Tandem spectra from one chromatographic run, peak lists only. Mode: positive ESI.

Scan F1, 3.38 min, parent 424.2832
424.2836 / 100;
237.1479 / 92;
323.2242 / 41;
239.1467 / 32;
149.0205 / 15;
266.1514 / 14;
222.1331 / 12;
383.2638 / 10;
407.3577 / 9;
407.3237 / 8;
366.1249 / 6;
133.1015 / 5;
133.0844 / 5;
89.0637 / 4;
341.2512 / 4;
325.2888 / 4;
310.1414 / 4;
266.1635 / 4;
264.1348 / 4;
230.2452 / 3;
195.0991 / 3;
177.1083 / 3;
364.1993 / 3;
341.2378 / 3;
128.9666 / 3;
261.1511 / 2

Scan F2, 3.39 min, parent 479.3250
479.3257 / 100;
59.0627 / 48;
195.0370 / 9;
314.9803 / 7;
461.3792 / 6;
419.0497 / 5;
443.3519 / 4

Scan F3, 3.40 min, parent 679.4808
679.4758 / 100;
184.0724 / 17;
195.0371 / 11;
580.3663 / 6;
100.1124 / 5;
185.0743 / 4;
185.0830 / 2;
619.1579 / 1;
361.2359 / 1

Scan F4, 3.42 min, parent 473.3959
88.0761 / 100;
195.0376 / 91;
279.0898 / 69;
237.0864 / 19;
116.9691 / 15;
414.2647 / 9;
201.0560 / 7;
413.2514 / 6;
249.0741 / 6;
413.2729 / 5;
134.9786 / 4;
455.3930 / 4;
326.9449 / 3;
353.2331 / 3

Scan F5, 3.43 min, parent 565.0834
371.0527 / 100;
195.0369 / 24;
329.0085 / 14;
565.0790 / 12;
353.0446 / 5;
371.0911 / 4;
116.9693 / 3;
294.9911 / 2

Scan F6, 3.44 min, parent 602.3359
217.0128 / 100;
250.1778 / 90;
408.3082 / 89;
221.1728 / 72;
482.2035 / 41;
206.1541 / 37;
192.1388 / 28;
481.9411 / 25;
260.0096 / 22;
362.2924 / 22;
542.1331 / 22;
258.0247 / 19;
258.0043 / 19;
221.1897 / 18;
543.3118 / 16;
540.4077 / 16;
500.2192 / 16;
408.3385 / 14;
266.1709 / 13;
195.0253 / 13;
334.3035 / 13;
220.1689 / 12;
236.1629 / 11;
195.0440 / 10;
192.0987 / 10;
178.1166 / 9;
217.1001 / 7;
446.9767 / 5

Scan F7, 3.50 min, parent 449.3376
449.3332 / 100;
59.0632 / 83;
195.0372 / 53;
254.9915 / 28;
325.2837 / 18;
243.0230 / 12;
238.9502 / 12;
116.9703 / 5

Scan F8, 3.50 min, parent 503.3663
503.3686 / 100;
383.2440 / 13;
323.2207 / 12;
485.3474 / 8;
443.2672 / 8;
485.3694 / 5;
309.0357 / 4;
309.2070 / 4;
443.0016 / 2;
327.2160 / 2;
327.2441 / 2;
313.2829 / 2;
195.0313 / 1;
195.0431 / 1;
443.2512 / 1;
397.0310 / 1;
341.2450 / 1;
323.2468 / 1;
306.2892 / 1

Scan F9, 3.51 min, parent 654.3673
637.3380 / 100;
581.2719 / 16;
654.3660 / 15;
353.1869 / 8;
525.2137 / 3

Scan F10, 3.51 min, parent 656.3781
639.3478 / 100;
583.2850 / 8;
354.1927 / 7;
353.1978 / 7;
637.3079 / 6;
639.3917 / 5;
638.3255 / 4;
596.4106 / 4;
583.2596 / 4;
525.1829 / 4;
583.3204 / 3;
581.2872 / 3;
430.3754 / 2

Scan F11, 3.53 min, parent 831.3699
831.3712 / 100;
195.0360 / 21;
637.3380 / 16;
184.0719 / 5;
637.4290 / 5;
353.1932 / 4;
619.0055 / 4;
617.9995 / 3;
771.2452 / 3;
769.4394 / 3;
616.1719 / 3;
185.0685 / 3;
813.5862 / 2;
812.5651 / 2;
770.5575 / 2;
649.4667 / 2;
116.9681 / 2;
637.1707 / 2;
618.9868 / 2;
442.0204 / 2;
813.0126 / 2;
813.0428 / 1

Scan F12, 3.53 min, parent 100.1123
55.0568 / 100;
83.0875 / 74;
100.1145 / 58;
53.0403 / 6

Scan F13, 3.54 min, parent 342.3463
59.0624 / 100;
342.3462 / 24;
284.2927 / 18;
195.0373 / 4;
146.0618 / 3;
121.1063 / 3;
88.0867 / 3;
195.1704 / 3;
107.0811 / 3;
152.0801 / 3;
325.2481 / 3;
180.9793 / 2;
169.0432 / 2;
239.0038 / 2

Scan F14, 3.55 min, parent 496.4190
496.4224 / 100;
283.1755 / 69;
184.0735 / 30;
177.1149 / 19;
479.3889 / 11;
478.3366 / 10;
461.3911 / 10;
89.0636 / 9;
461.3595 / 8;
151.0905 / 8;
479.4171 / 8;
133.0845 / 8;
397.3164 / 8;
313.2829 / 7;
104.1096 / 6;
479.3513 / 5;
283.2002 / 5;
59.0628 / 4;
271.9578 / 4;
414.2661 / 3;
401.3367 / 3;
217.0136 / 3;
443.3945 / 2;
221.1428 / 2

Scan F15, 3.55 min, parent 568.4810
533.4570 / 100;
568.4834 / 75;
515.4438 / 53;
551.4543 / 32;
551.4726 / 26;
497.4363 / 25;
550.3844 / 21;
550.3677 / 15;
487.4389 / 14;
285.2965 / 13;
279.2317 / 12;
284.2919 / 12;
505.4675 / 7;
284.2990 / 7;
415.3391 / 6;
95.0846 / 6;
510.3098 / 6;
173.1316 / 5;
133.0822 / 5;
313.3141 / 5;
433.3752 / 5;
566.6601 / 5;
357.3417 / 5;
488.8073 / 4;
415.3606 / 4;
551.4927 / 4;
253.2211 / 3;
405.3786 / 3;
385.3611 / 3;
203.1740 / 3;
551.3146 / 2;
510.3576 / 2;
510.3895 / 2;
119.0926 / 2;
417.3765 / 2

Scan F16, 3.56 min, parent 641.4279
219.1727 / 100;
582.3938 / 55;
371.0526 / 24;
195.0298 / 18;
458.3908 / 18;
371.0761 / 7;
570.4965 / 7;
203.1458 / 7;
410.3394 / 6;
389.0692 / 6;
458.4332 / 5;
433.0372 / 5;
624.3764 / 4;
447.2476 / 3;
458.4123 / 3;
253.1043 / 2

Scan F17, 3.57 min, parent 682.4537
665.4553 / 100;
608.3815 / 20;
59.0622 / 16;
665.4880 / 16;
665.5120 / 13;
637.3129 / 12;
637.3342 / 12;
622.2217 / 12;
622.3300 / 12;
553.3113 / 8;
495.2626 / 7;
195.0492 / 5;
609.4070 / 4;
369.3558 / 3

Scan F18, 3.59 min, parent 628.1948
371.1017 / 100;
355.0713 / 92;
628.1934 / 54;
445.1186 / 28;
223.0636 / 25;
281.0515 / 22;
341.0179 / 21;
266.9982 / 18;
429.0874 / 16;
297.0790 / 13;
207.0349 / 6;
611.1738 / 6;
415.2533 / 5;
593.1505 / 5;
435.3866 / 3;
389.1145 / 2;
241.0794 / 2;
611.4629 / 2;
241.0678 / 2;
568.3713 / 2;
73.0476 / 2

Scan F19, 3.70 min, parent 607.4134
607.4120 / 100;
165.0912 / 81;
429.3744 / 27;
413.2658 / 9;
217.0180 / 5;
371.0582 / 4;
179.0481 / 2;
205.1228 / 2

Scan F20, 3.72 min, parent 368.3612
59.0625 / 100;
368.3602 / 77;
351.2192 / 22;
149.0250 / 19;
310.0434 / 15;
333.2052 / 14;
195.0338 / 12;
221.0795 / 12;
333.2769 / 11;
351.2886 / 11;
309.0369 / 9;
307.9792 / 9;
350.2921 / 9;
100.1132 / 8;
351.2527 / 6;
326.3380 / 6;
102.0957 / 6;
278.0027 / 6;
229.9191 / 5;
116.9674 / 5;
315.2794 / 5;
307.9953 / 5;
250.0130 / 4;
236.1279 / 4;
232.9895 / 4;
350.3515 / 4;
205.8761 / 4;
315.1955 / 4;
175.9713 / 4;
262.0544 / 3;
248.9574 / 3;
244.1067 / 3;
219.9847 / 3;
101.0606 / 3;
100.0798 / 3;
161.8516 / 3

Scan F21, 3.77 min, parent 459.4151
59.0633 / 100;
195.0330 / 39;
424.3718 / 20;
403.2263 / 20;
399.1472 / 20;
338.9785 / 20;
325.2303 / 18;
325.2591 / 18;
256.9561 / 16;
370.0777 / 14;
301.0711 / 13;
295.2461 / 13;
100.1109 / 11;
396.9902 / 10;
338.9663 / 5;
315.1856 / 4;
314.9877 / 4

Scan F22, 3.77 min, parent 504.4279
428.3661 / 100;
504.4256 / 67;
446.3699 / 52;
446.3948 / 26;
469.3438 / 24;
165.0937 / 13;
59.0672 / 12;
195.0364 / 10;
487.2798 / 9;
164.0821 / 9;
446.2931 / 9;
462.2859 / 7;
443.9929 / 6;
324.2194 / 6;
174.1349 / 4;
428.4051 / 2

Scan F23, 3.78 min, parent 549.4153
547.3265 / 100;
195.0379 / 94;
540.8906 / 48;
414.7828 / 39;
355.2744 / 27;
540.9126 / 22;
490.2032 / 21;
116.9705 / 21;
59.0642 / 18;
133.0864 / 15;
89.0641 / 13;
489.2522 / 11;
414.2986 / 10;
195.0581 / 7

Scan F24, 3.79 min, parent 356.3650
59.0632 / 100;
249.1860 / 27;
339.3458 / 27;
161.1004 / 27;
253.1436 / 20;
321.3276 / 18;
81.0769 / 9;
100.1150 / 5;
339.2821 / 5;
97.1179 / 2

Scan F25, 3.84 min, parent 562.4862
100.1138 / 100;
240.0954 / 30;
503.3421 / 25;
100.1249 / 23;
181.0226 / 23;
367.3344 / 16;
124.9994 / 12;
350.9363 / 10;
104.1082 / 9;
165.0894 / 7;
184.0650 / 6

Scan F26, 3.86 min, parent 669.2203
652.3639 / 100;
669.2244 / 66;
59.0632 / 13;
652.4082 / 5;
354.1746 / 5;
617.9911 / 4;
530.8945 / 4;
353.1890 / 3;
195.0376 / 3;
608.9915 / 3;
595.2742 / 3;
560.1385 / 3;
440.9787 / 3;
165.0912 / 2;
652.4954 / 2;
652.5999 / 2;
279.0963 / 2;
609.3904 / 2

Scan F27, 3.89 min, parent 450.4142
347.3164 / 100;
450.4200 / 40;
433.3847 / 37;
415.3596 / 18;
59.0615 / 13;
151.0966 / 13;
256.0149 / 12;
89.0617 / 10;
433.1481 / 8;
433.2108 / 7;
133.0877 / 6;
329.2978 / 5;
195.0397 / 5;
341.0581 / 4;
57.0727 / 4;
155.0749 / 3;
281.0570 / 3;
71.0863 / 2;
207.0375 / 2;
365.1106 / 2

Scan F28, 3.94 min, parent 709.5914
425.3093 / 100;
709.5850 / 53;
692.5647 / 36;
175.1332 / 9;
117.0912 / 5;
594.5536 / 4;
59.0527 / 4;
291.2204 / 4;
233.1723 / 4;
651.4077 / 2;
594.5054 / 2

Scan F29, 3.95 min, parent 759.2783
759.2755 / 100;
371.0582 / 93;
184.0728 / 51;
565.0806 / 42;
59.0636 / 11;
430.0933 / 11;
195.0352 / 9;
185.0707 / 6;
281.0578 / 6;
430.0391 / 5;
715.5065 / 5;
329.0027 / 5;
282.0528 / 4;
341.0388 / 4;
565.1220 / 3;
416.0336 / 3;
59.0766 / 3;
281.0494 / 2

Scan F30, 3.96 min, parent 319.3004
319.3043 / 100;
214.9551 / 33;
125.1060 / 24;
59.0613 / 21;
259.0615 / 17;
81.0735 / 16;
259.0757 / 14;
172.9402 / 10;
302.1534 / 10;
302.1927 / 10;
258.9608 / 9;
116.9641 / 9;
116.9729 / 7;
301.2966 / 7;
67.0586 / 6;
195.0322 / 6;
109.0992 / 6;
237.0819 / 3;
216.9494 / 3;
98.9737 / 2

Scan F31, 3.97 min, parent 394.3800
59.0624 / 100;
394.3795 / 49;
232.9836 / 27;
293.0037 / 23;
377.3270 / 23;
377.2660 / 22;
195.1230 / 21;
250.9979 / 5;
271.9714 / 5;
335.0421 / 5;
311.0215 / 5;
133.0850 / 4;
148.8915 / 4;
149.0236 / 4;
377.3079 / 3;
195.0383 / 3;
89.0580 / 2;
293.0346 / 2;
284.3090 / 2

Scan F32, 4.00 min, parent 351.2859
232.9806 / 100;
334.2060 / 76;
244.9308 / 76;
148.8842 / 67;
311.0112 / 49;
116.9720 / 15;
95.0850 / 13

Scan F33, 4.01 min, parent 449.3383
59.0627 / 100;
449.3409 / 77;
195.0362 / 8;
255.0051 / 4;
386.3595 / 3;
195.0244 / 3;
292.9937 / 3;
388.9645 / 3;
116.9657 / 3;
244.8272 / 3;
238.9862 / 3;
417.3517 / 3

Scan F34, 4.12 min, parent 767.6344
483.3543 / 100;
767.6373 / 59;
750.6031 / 34;
175.1335 / 11;
233.1768 / 8;
117.0918 / 6;
291.2188 / 4;
349.2578 / 3;
59.0520 / 2

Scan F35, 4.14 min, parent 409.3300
149.0236 / 100;
409.3330 / 70;
392.2882 / 61;
150.0268 / 41;
167.0336 / 15;
280.1601 / 8;
168.0364 / 7;
71.0897 / 5;
262.1552 / 4;
279.1549 / 3;
71.0845 / 3;
57.0721 / 2;
392.3381 / 2

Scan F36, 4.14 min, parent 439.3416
214.9554 / 100;
239.1412 / 66;
351.3302 / 64;
422.3569 / 53;
421.3547 / 53;
404.3761 / 51;
217.0109 / 50;
137.1306 / 40;
59.0642 / 33;
89.0634 / 32;
127.0769 / 19;
421.3750 / 17;
379.2343 / 17;
333.3241 / 16;
236.8735 / 13

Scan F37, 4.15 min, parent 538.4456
281.0493 / 100;
497.3203 / 44;
100.1143 / 40;
223.0567 / 20;
223.0704 / 10

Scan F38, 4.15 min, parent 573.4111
573.4061 / 100;
195.0343 / 32;
59.0632 / 22;
556.2997 / 4;
556.4728 / 4;
391.2938 / 3;
217.0327 / 1

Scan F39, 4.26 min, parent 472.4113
472.4135 / 100;
59.0616 / 30;
409.4018 / 7;
304.8912 / 6;
413.2646 / 4

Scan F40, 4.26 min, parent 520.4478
503.2976 / 100;
59.0610 / 77;
503.3178 / 75;
195.0317 / 62;
133.0836 / 26;
177.0539 / 15

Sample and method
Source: Homo sapiens
Clinical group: bipolar disorder (type I)
Method: positive mode QTOF
Material: fasted plasma
Project: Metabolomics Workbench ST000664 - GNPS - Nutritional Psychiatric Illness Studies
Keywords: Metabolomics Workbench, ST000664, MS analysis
